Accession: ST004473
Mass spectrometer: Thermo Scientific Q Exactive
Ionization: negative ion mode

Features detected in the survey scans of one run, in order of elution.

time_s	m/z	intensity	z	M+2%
178	171.056	1.0e5	-	-
178	108.902	9.9e4	-	-
178	313.095	9.5e4	-	-
178	446.106	8.6e4	-	-
178	199.805	7.4e4	-	-
178	300.968	7.1e4	-	-
178	175.001	6.8e4	-	-
178	311.912	6.7e4	-	-
178	221.053	6.0e4	-	-
178	110.899	5.8e4	-	-
178	130.996	5.5e4	-	-
178	257.925	4.8e4	-	-
178	142.051	4.7e4	-	-
178	820.564	4.3e4	-	-
178	868.564	4.3e4	-	-
178	369.228	4.3e4	-	-
178	141.046	4.0e4	-	-
178	226.145	3.9e4	-	-
178	135.895	4.2e5	1	31
178	98.967	3.5e5	-	-
178	172.040	2.0e5	-	-
178	130.957	1.6e5	-	-
178	132.954	6.5e4	-	-
178	88.004	6.4e4	-	-
178	195.033	6.3e4	-	-
178	214.988	4.9e4	-	-
178	158.082	4.6e4	-	-
178	178.051	3.8e4	-	-
179	312.909	2.5e5	1	40
179	150.887	1.5e5	-	-
179	816.576	1.4e5	1	-
179	242.104	7.1e4	-	-
179	210.842	6.2e4	-	-
179	130.015	5.0e4	-	-
179	154.881	4.5e4	-	-
180	126.905	3.9e5	-	-
180	162.842	2.4e5	-	-
180	164.839	2.4e5	-	-
180	868.607	1.9e5	1	-
180	152.884	1.5e5	-	-
180	166.836	7.4e4	-	-
180	293.029	6.9e4	-	-
180	220.971	6.3e4	-	-
180	842.555	5.8e4	1	-
180	870.586	5.5e4	1	-
180	844.608	5.5e4	1	-
180	892.607	5.1e4	1	-
180	208.845	4.8e4	-	-
180	153.031	3.8e4	-	-
180	252.979	1.3e5	-	-
180	164.838	8.0e4	-	-
180	270.798	6.2e4	-	-
180	160.068	4.9e4	-	-
180	266.804	4.2e4	-	-
181	209.934	1.7e5	1	40
181	268.801	8.8e4	-	-
181	166.835	8.1e4	-	-
182	250.982	3.2e5	-	-
182	254.882	2.5e5	-	-
182	286.912	2.3e5	-	-
182	288.909	9.6e4	-	-
182	196.994	9.2e4	-	-
182	201.025	5.9e4	-	-
182	212.929	4.4e4	-	-
182	195.906	3.9e4	-	-
182	194.906	2.9e5	-	-
182	252.884	2.4e5	-	-
182	232.925	2.3e5	-	-
183	191.859	6.6e4	-	-
183	173.957	3.8e4	-	-
183	172.958	3.3e5	-	-
183	156.991	1.0e5	-	-
183	118.969	7.5e4	-	-
183	94.951	6.6e4	-	-
183	117.075	5.8e4	-	-
183	234.976	4.1e4	-	-
183	200.889	4.0e4	-	-
184	116.972	2.5e5	-	-
184	154.948	2.2e5	-	-
184	96.977	1.7e5	-	-
184	166.984	1.5e5	-	-
184	189.861	1.2e5	-	-
184	138.876	1.1e5	-	-
184	217.003	5.9e4	-	-
184	181.009	5.5e4	-	-
184	236.953	5.0e4	-	-
184	143.868	4.4e4	-	-
184	296.929	4.0e4	-	-
185	105.989	4.4e5	-	-
185	235.954	3.1e5	-	-
185	130.061	1.3e5	-	-
185	113.022	1.3e5	-	-
185	163.896	9.0e4	-	-
185	198.892	6.4e4	-	-
185	278.001	6.4e4	-	-
185	120.020	5.6e4	-	-
185	125.036	5.1e4	-	-
185	180.926	4.7e4	-	-
185	77.015	4.4e4	-	-
185	116.035	3.8e4	-	-
